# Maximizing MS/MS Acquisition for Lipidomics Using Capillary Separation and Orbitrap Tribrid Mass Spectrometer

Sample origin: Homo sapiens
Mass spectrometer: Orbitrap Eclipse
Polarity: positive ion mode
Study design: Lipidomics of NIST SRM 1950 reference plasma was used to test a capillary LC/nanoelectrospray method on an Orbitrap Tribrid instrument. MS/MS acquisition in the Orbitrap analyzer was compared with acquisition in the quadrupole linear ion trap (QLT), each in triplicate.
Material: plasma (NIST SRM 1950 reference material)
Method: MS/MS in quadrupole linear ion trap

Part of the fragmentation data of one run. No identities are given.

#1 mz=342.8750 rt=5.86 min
81.0271,"23"; 86.0891,"14"; 90.8950,"50"; 123.0940,"30"; 124.1611,"15"; 144.0971,"41"; 202.1870,"19"; 202.9850,"100"; 221.0221,"17"; 225.8080,"25"

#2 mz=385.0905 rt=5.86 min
91.0900,"16"; 102.0871,"38"; 149.0770,"20"; 167.0970,"21"; 202.1340,"16"; 221.0540,"34"; 225.0670,"100"; 239.0500,"44"; 295.1350,"13"; 299.0310,"23"

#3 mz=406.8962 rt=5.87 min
80.9351,"17"; 82.9380,"20"; 91.0610,"20"; 102.1330,"20"; 123.1370,"12"; 134.9950,"100"; 202.9980,"22"; 270.9360,"89"; 339.0790,"22"; 356.6871,"12"

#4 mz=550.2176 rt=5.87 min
221.0580,"65"; 222.0520,"82"; 224.0411,"47"; 227.1990,"41"; 240.1010,"100"; 241.1060,"75"; 241.9570,"41"; 297.0450,"47"; 301.1810,"47"; 371.8080,"34"

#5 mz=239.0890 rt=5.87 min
72.9510,"36"; 86.0071,"28"; 90.9200,"41"; 92.0210,"26"; 98.8880,"23"; 158.0160,"20"; 167.9540,"19"; 198.0130,"20"; 213.9540,"28"; 222.1481,"100"

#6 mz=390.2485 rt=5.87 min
80.9411,"14"; 91.0411,"17"; 102.0680,"100"; 123.0971,"48"; 184.1640,"15"; 202.0040,"22"; 246.1791,"25"; 250.2191,"16"; 290.0740,"48"; 355.0491,"16"

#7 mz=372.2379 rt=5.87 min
73.0100,"63"; 91.0120,"66"; 102.1311,"78"; 111.0171,"67"; 129.0400,"80"; 143.0700,"95"; 202.0510,"67"; 216.1330,"100"; 265.1310,"58"; 285.9890,"94"

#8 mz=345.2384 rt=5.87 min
81.0050,"5"; 82.9571,"4"; 90.9490,"5"; 123.1041,"5"; 140.9540,"4"; 202.0890,"4"; 204.0760,"35"; 222.0791,"100"; 245.1511,"5"; 287.2260,"4"

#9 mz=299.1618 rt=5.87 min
80.9680,"41"; 83.0070,"27"; 90.9630,"37"; 104.9581,"48"; 162.9180,"26"; 228.9390,"24"; 230.9471,"58"; 281.0430,"100"; 282.8050,"26"; 283.1770,"37"

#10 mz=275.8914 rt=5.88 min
80.9120,"6"; 90.9620,"100"; 120.0040,"14"; 163.8731,"10"; 208.8021,"10"; 221.8681,"7"; 222.1930,"11"; 225.8670,"13"; 227.0221,"7"; 258.1291,"9"

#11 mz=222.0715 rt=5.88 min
74.1070,"13"; 91.0230,"28"; 92.0890,"13"; 166.0190,"4"; 202.0390,"4"; 204.0020,"100"

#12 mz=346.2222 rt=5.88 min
80.9150,"29"; 90.9850,"30"; 102.0961,"100"; 103.0300,"50"; 123.1330,"29"; 142.9550,"35"; 206.1040,"25"; 224.0570,"28"; 246.0670,"38"; 247.1640,"61"

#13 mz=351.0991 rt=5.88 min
80.9610,"83"; 101.0670,"95"; 102.0751,"83"; 105.0080,"67"; 123.1440,"80"; 143.0920,"76"; 202.2160,"82"; 228.0170,"100"; 243.0130,"76"; 282.8681,"60"

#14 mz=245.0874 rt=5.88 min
84.0360,"27"; 90.9200,"9"; 98.9820,"11"; 102.1090,"12"; 126.0560,"11"; 143.9941,"9"; 144.9040,"37"; 202.1081,"13"; 204.0640,"100"; 222.0011,"76"

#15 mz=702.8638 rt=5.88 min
90.9960,"12"; 158.9580,"13"; 226.9541,"100"; 294.8930,"8"; 362.8430,"23"; 420.8721,"4"; 430.8441,"16"; 462.7930,"5"; 471.2031,"4"; 474.9380,"5"

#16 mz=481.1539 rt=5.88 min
82.8830,"56"; 90.9760,"100"; 158.9270,"58"; 216.9020,"69"; 218.9081,"98"; 226.7541,"44"; 227.1020,"40"; 230.8970,"55"; 277.0280,"57"; 298.8430,"54"

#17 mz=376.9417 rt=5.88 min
80.9161,"25"; 90.9540,"100"; 102.0630,"17"; 104.9470,"79"; 123.1060,"28"; 158.9490,"36"; 172.9030,"34"; 193.0700,"16"; 240.8710,"39"; 309.0340,"20"

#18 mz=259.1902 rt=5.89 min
86.0141,"21"; 129.0240,"24"; 142.0280,"10"; 158.9630,"60"; 166.9471,"34"; 182.9780,"18"; 185.0710,"13"; 191.1570,"11"; 212.9870,"42"; 215.0291,"100"

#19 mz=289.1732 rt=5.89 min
80.9790,"4"; 88.0870,"4"; 90.9491,"100"; 99.1240,"7"; 148.0970,"35"; 166.0430,"20"; 220.9301,"13"

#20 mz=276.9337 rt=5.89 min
56.9850,"19"; 80.9290,"52"; 82.8840,"44"; 90.9140,"23"; 140.9740,"28"; 156.9860,"29"; 162.8170,"13"; 182.9541,"15"; 219.0480,"25"; 235.1140,"100"

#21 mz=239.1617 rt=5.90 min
44.9381,"26"; 56.9520,"9"; 72.9711,"38"; 89.0440,"24"; 91.0110,"72"; 95.0631,"8"; 104.9920,"9"; 123.0480,"7"; 133.0660,"8"; 221.1550,"100"

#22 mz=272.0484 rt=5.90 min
56.9560,"9"; 58.0000,"100"; 81.0551,"16"; 84.0971,"11"; 99.1050,"8"; 102.1070,"8"; 123.0800,"48"; 144.9570,"8"; 164.0531,"30"; 202.0621,"9"

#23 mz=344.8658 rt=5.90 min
81.0110,"36"; 82.9560,"25"; 90.9830,"24"; 102.0360,"11"; 140.8590,"13"; 204.0570,"29"; 217.0411,"7"; 222.0240,"100"; 226.9940,"7"; 286.9191,"9"

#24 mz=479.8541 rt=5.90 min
80.9390,"17"; 90.9200,"24"; 208.9120,"11"; 216.7600,"10"; 225.9570,"26"; 275.8900,"100"; 343.8790,"12"; 355.9900,"8"; 411.9630,"20"; 429.9531,"8"

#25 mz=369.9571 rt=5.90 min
91.0810,"59"; 149.0600,"100"; 149.9660,"49"; 166.9901,"66"; 167.9860,"46"; 217.8631,"23"; 282.0060,"25"; 299.0381,"32"; 300.0610,"99"; 301.8850,"23"

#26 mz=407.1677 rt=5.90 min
82.8660,"4"; 90.9151,"5"; 102.0591,"3"; 134.9810,"34"; 203.0150,"8"; 227.0500,"3"; 242.9161,"3"; 270.9980,"21"; 288.8631,"4"; 407.1700,"100"

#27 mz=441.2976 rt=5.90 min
99.0620,"100"; 102.0971,"31"; 123.0861,"4"; 140.0310,"19"; 184.2190,"14"; 315.2650,"7"; 334.7361,"5"; 341.1830,"10"; 352.1291,"33"

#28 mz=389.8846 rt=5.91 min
80.9340,"27"; 90.9370,"100"; 102.0630,"46"; 123.1240,"29"; 184.1310,"24"; 202.1520,"28"; 209.0050,"22"; 225.9131,"49"; 275.9341,"35"; 290.0660,"27"

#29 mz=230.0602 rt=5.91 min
72.9970,"29"; 80.9971,"48"; 100.0871,"50"; 101.0870,"47"; 130.1320,"36"; 183.9711,"33"; 186.0460,"53"; 202.0590,"100"; 212.0120,"73"; 220.0241,"31"

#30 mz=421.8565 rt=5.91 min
80.8791,"100"; 90.9030,"76"; 159.0070,"55"; 217.8891,"53"; 285.8851,"55"; 307.6721,"65"; 325.7570,"75"; 326.1291,"57"; 353.7630,"49"; 365.8600,"47"

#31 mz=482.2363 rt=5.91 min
81.0210,"10"; 142.0420,"11"; 166.1720,"15"; 184.1151,"100"; 210.0020,"8"; 298.0110,"50"; 298.3200,"53"; 328.3450,"14"; 442.4201,"6"; 464.1510,"9"

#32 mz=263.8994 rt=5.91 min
58.0060,"8"; 81.0160,"12"; 102.0891,"13"; 123.1381,"8"; 144.0960,"7"; 145.0340,"5"; 202.0721,"9"; 204.0401,"62"; 222.0660,"100"; 246.0241,"5"

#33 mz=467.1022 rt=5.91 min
80.8951,"67"; 82.9041,"43"; 90.9490,"64"; 135.0650,"93"; 166.0770,"70"; 262.8130,"45"; 270.8670,"100"; 272.9420,"43"; 331.0140,"68"; 370.9400,"43"

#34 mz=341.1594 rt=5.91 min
73.0550,"91"; 81.0220,"12"; 91.0040,"100"; 99.0130,"59"; 140.1740,"8"; 161.0660,"6"; 205.0000,"14"; 272.8651,"36"; 325.0250,"38"; 341.1550,"59"

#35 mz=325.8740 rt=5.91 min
58.9760,"50"; 80.9731,"57"; 184.9111,"27"; 200.1570,"53"; 202.2270,"34"; 213.8690,"32"; 258.0660,"42"; 258.9420,"100"; 268.0321,"31"; 297.9651,"47"

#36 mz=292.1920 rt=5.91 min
57.9870,"29"; 69.0890,"44"; 80.9860,"52"; 86.0760,"84"; 99.0670,"31"; 102.1041,"36"; 123.0560,"88"; 185.1290,"40"; 202.1250,"95"; 216.1920,"100"

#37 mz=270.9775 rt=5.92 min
80.9500,"16"; 91.0060,"12"; 102.0741,"9"; 105.0190,"69"; 116.9860,"13"; 123.0960,"15"; 134.9991,"100"; 142.0020,"10"; 220.8430,"16"; 242.9561,"21"

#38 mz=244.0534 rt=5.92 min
54.9161,"63"; 83.0500,"67"; 85.0090,"76"; 87.0461,"47"; 102.0860,"44"; 103.0610,"30"; 104.0480,"40"; 144.0921,"100"; 159.9971,"32"; 163.9760,"59"

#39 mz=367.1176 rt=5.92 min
80.9000,"12"; 84.8870,"14"; 91.0500,"18"; 104.9881,"10"; 162.8701,"7"; 226.0480,"43"; 230.9270,"12"; 243.9411,"100"; 270.9080,"17"; 299.0030,"13"

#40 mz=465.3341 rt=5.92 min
102.0071,"32"; 149.0951,"29"; 217.0310,"46"; 328.9360,"61"; 329.3300,"56"; 359.9940,"32"; 361.1880,"73"; 361.8300,"34"; 362.1790,"81"; 432.1771,"100"

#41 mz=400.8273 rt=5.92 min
80.9631,"100"; 91.0181,"30"; 135.0250,"17"; 193.1590,"16"; 196.8710,"23"; 206.8270,"48"; 216.9041,"44"; 265.0030,"14"; 332.8040,"24"; 333.1660,"17"

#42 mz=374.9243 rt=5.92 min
80.8970,"9"; 91.0560,"100"; 158.8830,"33"; 170.8750,"37"; 190.9330,"10"; 202.0360,"8"; 249.0440,"23"; 254.8980,"8"; 270.9380,"11"; 287.0311,"8"

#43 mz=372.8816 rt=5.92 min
73.0170,"15"; 81.0500,"26"; 91.0421,"100"; 123.1380,"29"; 143.0390,"23"; 159.0200,"29"; 168.9700,"23"; 202.0591,"21"; 216.0551,"27"; 286.8711,"25"

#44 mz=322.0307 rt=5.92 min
81.0390,"30"; 90.9680,"100"; 102.1320,"61"; 123.1271,"54"; 158.9310,"25"; 164.0111,"64"; 193.0780,"30"; 202.2081,"28"; 225.9391,"46"; 260.0240,"25"

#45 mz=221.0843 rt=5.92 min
72.9751,"43"; 74.0090,"5"; 75.0490,"12"; 91.0751,"32"; 93.0200,"21"; 107.1261,"7"; 148.9621,"100"; 176.9611,"10"; 205.0190,"37"; 209.0190,"13"

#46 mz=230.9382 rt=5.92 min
64.9470,"100"; 80.9410,"57"; 104.9261,"65"; 127.9920,"30"; 156.9420,"43"; 162.8891,"33"; 166.9571,"47"; 175.1080,"27"; 183.0050,"40"; 213.0640,"80"

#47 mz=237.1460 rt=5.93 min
58.9431,"28"; 81.0391,"26"; 90.9720,"100"; 93.0291,"26"; 95.0520,"34"; 104.9630,"27"; 106.9870,"26"; 109.0731,"27"; 169.9810,"29"; 179.0431,"33"

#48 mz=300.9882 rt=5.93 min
86.0941,"100"; 87.0871,"42"; 102.1301,"30"; 105.0721,"32"; 123.1421,"46"; 124.1060,"31"; 202.0070,"23"; 214.9840,"24"; 216.0520,"62"; 241.9691,"95"

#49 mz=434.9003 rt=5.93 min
80.9481,"38"; 90.9060,"23"; 98.9700,"45"; 102.0680,"80"; 123.1040,"33"; 184.2140,"25"; 202.1510,"64"; 230.8981,"27"; 298.8841,"41"; 334.8190,"100"

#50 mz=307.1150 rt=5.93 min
81.0551,"8"; 82.9810,"7"; 90.9870,"67"; 99.0840,"8"; 123.0750,"11"; 164.0001,"11"; 165.0750,"14"; 166.0970,"7"; 170.9270,"100"; 249.0060,"18"

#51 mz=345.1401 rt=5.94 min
80.9460,"27"; 82.9871,"20"; 90.9530,"20"; 123.1480,"8"; 140.8190,"7"; 203.9830,"31"; 222.1060,"100"; 227.1050,"6"; 245.1030,"5"; 286.8820,"11"

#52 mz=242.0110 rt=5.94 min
86.0371,"69"; 99.0770,"11"; 114.0041,"15"; 157.9780,"100"; 159.9131,"41"; 164.0410,"12"; 175.8981,"48"; 214.0700,"25"; 216.0240,"86"; 233.9510,"11"

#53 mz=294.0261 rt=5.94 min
57.9760,"30"; 80.9910,"47"; 90.9870,"45"; 101.0120,"31"; 101.9691,"100"; 163.9480,"81"; 171.1500,"31"; 202.0690,"72"; 225.7611,"49"; 226.1191,"38"

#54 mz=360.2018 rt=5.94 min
80.9350,"9"; 99.0070,"14"; 102.1050,"100"; 123.1150,"22"; 158.8930,"35"; 163.0721,"13"; 176.0710,"13"; 216.0730,"54"; 220.1100,"7"; 260.1350,"17"

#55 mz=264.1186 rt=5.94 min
57.9930,"5"; 80.9320,"6"; 102.0140,"15"; 123.0130,"11"; 144.0510,"18"; 202.1200,"5"; 204.0520,"46"; 206.1400,"5"; 222.0851,"100"; 264.1160,"34"

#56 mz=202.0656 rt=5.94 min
43.9470,"5"; 57.0391,"5"; 61.9691,"41"; 84.0660,"8"; 85.0680,"10"; 99.1141,"5"; 102.1060,"100"; 123.1530,"7"; 145.0190,"10"; 146.0910,"3"

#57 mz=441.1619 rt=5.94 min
90.9881,"22"; 99.0290,"100"; 101.9940,"47"; 140.1671,"26"; 158.9790,"32"; 168.8470,"28"; 184.1070,"20"; 305.0020,"15"; 341.3250,"22"; 352.1180,"23"

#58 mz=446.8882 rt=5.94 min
73.0090,"25"; 90.9450,"50"; 107.0000,"21"; 149.0240,"19"; 242.8950,"56"; 310.9850,"40"; 360.3030,"19"; 360.9920,"100"; 378.8610,"19"; 388.7531,"18"

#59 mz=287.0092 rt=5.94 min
69.0080,"12"; 81.0720,"13"; 82.9570,"100"; 91.0640,"50"; 98.9840,"29"; 160.9980,"14"; 166.8961,"24"; 188.9480,"22"; 219.0350,"18"; 269.0280,"16"

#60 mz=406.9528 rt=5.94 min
80.9000,"15"; 83.0060,"17"; 90.9280,"21"; 134.9610,"100"; 142.9460,"15"; 158.9110,"13"; 203.0390,"22"; 220.9191,"15"; 270.7200,"37"; 271.1130,"47"

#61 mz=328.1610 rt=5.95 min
80.9840,"28"; 84.0211,"26"; 98.9580,"25"; 123.1290,"59"; 143.0911,"37"; 202.0791,"68"; 221.0420,"75"; 224.9760,"41"; 228.0200,"45"; 239.0310,"100"

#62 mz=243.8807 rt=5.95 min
54.9641,"33"; 81.0541,"27"; 83.0161,"47"; 84.9321,"78"; 102.1080,"100"; 103.0790,"38"; 123.0920,"29"; 144.0600,"43"; 159.9601,"31"; 164.0051,"62"

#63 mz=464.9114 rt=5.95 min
80.9121,"33"; 135.0011,"100"; 216.7700,"21"; 260.8550,"28"; 270.9660,"67"; 328.7110,"23"; 329.1240,"33"; 338.8980,"26"; 346.9620,"21"; 362.1870,"19"

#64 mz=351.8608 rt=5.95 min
80.9110,"54"; 90.9410,"34"; 99.0181,"100"; 102.0000,"26"; 123.0470,"28"; 143.0750,"12"; 184.0360,"13"; 202.0030,"28"; 225.9320,"35"; 335.2570,"16"

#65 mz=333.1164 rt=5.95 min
81.0001,"100"; 90.8870,"35"; 123.1311,"44"; 134.9250,"48"; 166.9391,"32"; 188.9930,"31"; 197.1131,"44"; 202.2241,"27"; 216.1270,"35"; 265.0370,"33"

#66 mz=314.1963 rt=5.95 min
54.9300,"31"; 56.9520,"7"; 81.0380,"24"; 91.1060,"100"; 92.0100,"50"; 123.0840,"6"; 148.9281,"37"; 149.9970,"25"; 216.0571,"9"; 225.0341,"43"

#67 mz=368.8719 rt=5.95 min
90.9751,"11"; 105.0470,"9"; 149.0031,"96"; 166.9810,"91"; 225.0040,"7"; 281.0480,"17"; 282.9590,"7"; 299.0440,"100"; 301.1251,"8"; 327.0981,"27"

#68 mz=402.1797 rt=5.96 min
90.9541,"21"; 99.0571,"67"; 221.1080,"25"; 222.1070,"44"; 225.0120,"79"; 226.0170,"100"; 239.1080,"35"; 240.0370,"45"; 296.0381,"84"; 300.0891,"36"

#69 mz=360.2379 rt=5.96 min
81.0041,"10"; 84.0690,"9"; 99.0490,"26"; 102.0930,"100"; 123.0940,"33"; 158.9801,"43"; 163.0070,"10"; 176.1190,"9"; 216.0680,"56"; 260.0630,"17"

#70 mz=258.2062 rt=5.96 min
57.9631,"100"; 81.0310,"21"; 101.0630,"43"; 102.0940,"29"; 118.0710,"37"; 123.0780,"61"; 158.0790,"94"; 201.9420,"20"; 211.9511,"20"; 230.0700,"75"

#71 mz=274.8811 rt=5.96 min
57.0300,"16"; 64.8860,"17"; 71.8760,"16"; 90.8850,"100"; 104.9671,"15"; 138.8450,"19"; 146.9090,"16"; 149.0141,"24"; 246.8660,"56"; 257.0680,"43"

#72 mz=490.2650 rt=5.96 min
90.9570,"10"; 98.8811,"16"; 102.0780,"100"; 123.0641,"41"; 145.0651,"17"; 189.0871,"12"; 246.0341,"92"; 348.8741,"11"; 390.1750,"35"; 419.9360,"16"

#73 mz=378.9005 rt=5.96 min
80.9190,"56"; 107.0061,"51"; 123.1080,"78"; 143.0320,"68"; 202.0480,"67"; 216.0631,"82"; 242.7940,"100"; 260.0290,"35"; 272.1480,"34"; 310.9271,"88"

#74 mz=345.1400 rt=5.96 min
80.9270,"100"; 90.8651,"88"; 102.0831,"99"; 103.1331,"44"; 123.0550,"26"; 142.9610,"68"; 220.9500,"29"; 224.1010,"36"; 246.1041,"43"; 247.1400,"70"

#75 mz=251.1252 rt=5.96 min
56.9351,"15"; 58.9240,"100"; 95.1060,"12"; 98.9530,"26"; 120.0960,"11"; 149.0200,"24"; 153.0200,"8"; 191.1120,"6"; 233.1760,"18"; 240.9030,"6"

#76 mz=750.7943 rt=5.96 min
158.9801,"17"; 216.9061,"100"; 226.9340,"81"; 343.0070,"20"; 352.9391,"39"; 410.8820,"27"; 419.1871,"14"; 420.9940,"24"; 478.8681,"14"; 547.1481,"14"

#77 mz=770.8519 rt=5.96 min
159.1551,"6"; 226.9641,"100"; 362.7120,"15"; 363.1250,"13"; 394.6980,"7"; 430.8501,"13"; 499.0710,"8"; 502.9550,"6"; 516.7430,"6"; 652.6550,"6"

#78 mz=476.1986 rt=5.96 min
80.8791,"59"; 90.9811,"31"; 150.8940,"18"; 158.8751,"21"; 207.0031,"23"; 216.9130,"100"; 225.9931,"18"; 227.0230,"56"; 240.0850,"18"; 372.1740,"26"

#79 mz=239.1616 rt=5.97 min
72.9300,"22"; 86.1020,"30"; 90.9580,"66"; 92.1260,"26"; 98.8590,"28"; 125.9790,"26"; 155.8491,"21"; 157.9780,"26"; 213.9180,"19"; 222.0170,"100"

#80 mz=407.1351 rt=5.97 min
91.0420,"23"; 102.0701,"22"; 205.0170,"23"; 228.9680,"100"; 270.8670,"56"; 271.2190,"23"; 272.9950,"57"; 290.9680,"22"; 328.2180,"17"; 340.7980,"28"

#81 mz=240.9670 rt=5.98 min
54.9700,"15"; 57.0040,"12"; 68.9950,"9"; 80.9981,"8"; 90.9901,"27"; 100.1031,"14"; 105.0301,"100"; 157.0461,"11"; 196.9990,"10"; 223.0980,"19"

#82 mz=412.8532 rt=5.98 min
80.9031,"98"; 82.9061,"69"; 91.0100,"100"; 140.9780,"30"; 158.9910,"41"; 208.7861,"43"; 216.8510,"85"; 218.8270,"74"; 226.9290,"36"; 277.0060,"18"

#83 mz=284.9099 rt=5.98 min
80.9781,"100"; 84.1001,"6"; 91.0630,"41"; 99.0331,"9"; 142.9910,"7"; 148.9890,"9"; 159.8940,"8"; 202.1630,"7"; 244.0661,"6"; 268.9480,"13"

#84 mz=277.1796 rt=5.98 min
57.9771,"100"; 80.9861,"34"; 84.0581,"29"; 123.0590,"56"; 171.0770,"57"; 202.0140,"40"; 210.0770,"39"; 216.1100,"53"; 236.1481,"72"; 258.1700,"49"

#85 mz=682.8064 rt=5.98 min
80.8950,"10"; 90.9900,"15"; 158.8220,"14"; 216.9420,"100"; 227.0600,"83"; 284.8361,"9"; 342.8391,"46"; 352.8420,"32"; 411.0461,"13"; 478.7910,"9"

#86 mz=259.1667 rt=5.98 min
86.0991,"22"; 128.9660,"22"; 156.9991,"26"; 158.9530,"100"; 166.9431,"36"; 182.9980,"21"; 184.9710,"18"; 191.0190,"34"; 213.0240,"40"; 215.0440,"97"

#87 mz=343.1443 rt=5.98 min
81.0290,"94"; 91.0011,"56"; 102.1000,"16"; 123.0820,"39"; 143.0920,"32"; 145.0250,"14"; 158.9740,"19"; 163.0450,"20"; 202.0660,"71"; 219.9931,"100"

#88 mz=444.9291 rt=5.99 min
72.9781,"27"; 91.0760,"35"; 149.0520,"22"; 167.0130,"15"; 172.8680,"13"; 223.0180,"8"; 240.9690,"21"; 324.8530,"10"; 341.0450,"19"; 358.9350,"100"

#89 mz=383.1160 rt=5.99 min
126.0530,"31"; 135.0610,"18"; 188.9230,"14"; 203.0530,"72"; 216.0670,"47"; 241.9561,"100"; 260.0190,"13"; 314.8590,"12"; 315.2420,"16"; 327.1450,"16"

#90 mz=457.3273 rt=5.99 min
102.0981,"100"; 123.1250,"25"; 184.1180,"29"; 202.0720,"24"; 234.7701,"17"; 283.9361,"14"; 285.2760,"17"; 335.1430,"35"; 357.1551,"28"; 407.2480,"24"

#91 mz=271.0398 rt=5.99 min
57.0370,"9"; 80.9721,"12"; 83.0271,"10"; 105.0400,"48"; 116.9420,"9"; 134.9700,"100"; 142.0090,"9"; 202.9460,"12"; 220.9410,"17"; 243.0240,"8"

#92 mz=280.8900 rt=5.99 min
73.0480,"43"; 80.9200,"27"; 82.9400,"94"; 91.0230,"65"; 144.9940,"48"; 174.9670,"47"; 212.8801,"22"; 221.0021,"29"; 264.9781,"28"; 267.0660,"100"

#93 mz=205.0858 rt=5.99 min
68.9900,"6"; 73.0191,"9"; 80.8860,"100"; 109.0630,"10"; 121.0310,"7"; 132.9791,"7"; 147.0450,"11"; 151.0641,"7"; 161.0361,"8"; 163.8620,"13"

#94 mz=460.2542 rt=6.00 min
102.0471,"16"; 123.1350,"32"; 149.0060,"5"; 159.0571,"15"; 216.0721,"100"; 225.0430,"5"; 225.9900,"5"; 246.1660,"66"; 320.1511,"9"; 360.2191,"28"

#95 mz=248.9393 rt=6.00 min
56.9501,"52"; 58.9080,"27"; 118.0160,"55"; 136.9800,"25"; 144.9990,"21"; 161.0161,"91"; 191.0830,"63"; 193.1201,"100"; 220.9350,"57"; 230.8940,"42"

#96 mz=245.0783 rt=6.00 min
84.0360,"36"; 84.8710,"11"; 99.0831,"12"; 102.0760,"16"; 126.0240,"15"; 144.9990,"46"; 162.8850,"10"; 202.0720,"20"; 204.1580,"100"; 221.9711,"82"

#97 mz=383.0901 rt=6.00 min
80.9480,"21"; 90.9850,"13"; 126.0960,"21"; 134.9420,"20"; 203.0480,"100"; 216.0170,"22"; 241.9131,"56"; 256.9730,"12"; 259.9800,"23"; 315.0040,"26"

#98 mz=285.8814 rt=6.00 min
81.0241,"91"; 84.9361,"33"; 86.0450,"100"; 91.0020,"46"; 123.0580,"76"; 149.9350,"63"; 213.9980,"55"; 226.1220,"40"; 244.0560,"37"; 269.8911,"65"

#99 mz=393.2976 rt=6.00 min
102.1231,"100"; 123.0760,"51"; 143.1720,"70"; 193.1570,"51"; 202.0770,"34"; 216.1130,"56"; 246.2631,"29"; 250.1990,"36"; 272.1880,"28"; 287.2090,"44"

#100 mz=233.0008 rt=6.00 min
57.0051,"83"; 58.9320,"40"; 68.9520,"36"; 83.0290,"33"; 96.9160,"100"; 104.9510,"81"; 145.1470,"36"; 150.9030,"39"; 205.1510,"33"; 215.1760,"52"

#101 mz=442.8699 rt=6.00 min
91.0060,"51"; 149.0360,"24"; 158.8501,"30"; 167.1010,"15"; 171.0150,"52"; 221.0610,"64"; 239.0121,"100"; 248.9751,"20"; 299.0981,"23"; 306.9160,"23"

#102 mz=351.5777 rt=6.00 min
80.9400,"79"; 90.9870,"38"; 101.0421,"47"; 102.0500,"83"; 123.1060,"100"; 143.0790,"39"; 184.1400,"44"; 202.0220,"80"; 284.0300,"37"; 302.2890,"36"

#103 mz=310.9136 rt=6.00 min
73.0011,"19"; 91.0001,"20"; 174.8931,"10"; 184.8801,"10"; 221.0880,"83"; 225.0470,"45"; 227.0250,"7"; 230.9310,"7"; 239.1151,"100"; 242.8540,"38"

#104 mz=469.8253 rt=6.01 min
80.9611,"57"; 90.9580,"92"; 217.9230,"45"; 275.7740,"100"; 283.9281,"79"; 299.6950,"30"; 333.7551,"81"; 352.0450,"33"; 429.9950,"40"; 442.0511,"38"

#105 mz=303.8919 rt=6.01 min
68.9950,"22"; 80.9510,"40"; 90.9420,"71"; 98.9950,"47"; 111.0701,"100"; 143.0570,"34"; 176.0810,"34"; 180.8951,"25"; 182.1960,"55"; 213.8420,"33"

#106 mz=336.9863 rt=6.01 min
64.9741,"59"; 80.9261,"100"; 90.9750,"34"; 142.0771,"41"; 142.9670,"54"; 189.0470,"25"; 219.0171,"34"; 231.1490,"40"; 268.8831,"65"; 336.9860,"41"

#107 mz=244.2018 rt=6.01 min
72.9771,"31"; 83.0711,"84"; 84.9940,"100"; 87.0301,"38"; 102.9580,"29"; 103.9861,"29"; 144.0880,"91"; 159.8931,"60"; 164.0461,"100"; 226.0950,"37"

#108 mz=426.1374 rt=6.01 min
90.9750,"26"; 101.0320,"22"; 164.0720,"26"; 228.8950,"97"; 229.2541,"43"; 270.9120,"100"; 285.1140,"39"; 289.8060,"28"; 349.0310,"37"; 357.7910,"20"

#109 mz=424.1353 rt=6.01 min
82.9281,"10"; 99.0680,"100"; 102.0660,"11"; 176.0051,"10"; 184.0320,"8"; 282.9661,"14"; 287.9241,"13"; 301.0310,"19"; 327.7881,"14"; 355.7010,"9"

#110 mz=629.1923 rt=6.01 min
102.0900,"76"; 123.0730,"19"; 184.0761,"61"; 246.0860,"100"; 288.9330,"31"; 302.1930,"20"; 328.2101,"55"; 385.2341,"43"; 385.7671,"15"; 446.2470,"15"

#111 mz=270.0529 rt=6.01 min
54.9270,"40"; 55.9240,"19"; 57.0060,"20"; 81.0410,"12"; 88.9170,"11"; 99.0400,"100"; 100.0100,"47"; 133.9210,"37"; 158.0630,"11"; 164.0690,"26"

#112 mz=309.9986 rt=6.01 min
58.9020,"96"; 80.9550,"49"; 91.0280,"58"; 101.0050,"83"; 102.0101,"40"; 123.0860,"70"; 143.0630,"50"; 164.0500,"100"; 202.1120,"59"; 259.7570,"31"

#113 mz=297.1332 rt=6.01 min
72.9071,"19"; 81.0061,"28"; 90.9800,"49"; 161.0390,"21"; 170.8831,"14"; 225.0670,"34"; 225.9990,"15"; 227.0611,"100"; 229.0110,"18"; 283.0130,"23"

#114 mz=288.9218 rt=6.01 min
80.9680,"5"; 87.9581,"4"; 90.9670,"100"; 98.9951,"4"; 104.9800,"4"; 148.0910,"51"; 162.9400,"3"; 166.0410,"30"; 220.8891,"15"; 228.9221,"3"

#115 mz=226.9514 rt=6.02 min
54.9691,"100"; 55.9050,"46"; 72.9190,"19"; 83.0630,"42"; 84.1070,"46"; 87.0061,"17"; 90.9710,"72"; 91.9511,"37"; 200.0620,"32"; 218.0750,"15"

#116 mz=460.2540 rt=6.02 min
123.1280,"48"; 159.0930,"28"; 216.0880,"100"; 217.0730,"70"; 225.0410,"26"; 246.1730,"71"; 246.9510,"34"; 247.2530,"31"; 301.0710,"33"; 361.2390,"32"

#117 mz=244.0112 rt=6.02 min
54.9790,"62"; 83.0281,"81"; 84.9510,"100"; 87.0701,"35"; 102.1060,"63"; 102.9650,"29"; 144.0211,"87"; 159.9180,"50"; 164.0070,"79"; 226.0860,"33"

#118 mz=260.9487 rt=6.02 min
80.8860,"100"; 82.9240,"8"; 135.0491,"68"; 149.0331,"13"; 159.0620,"8"; 159.9690,"8"; 201.1090,"9"; 202.9951,"11"; 218.9430,"14"; 243.0130,"17"
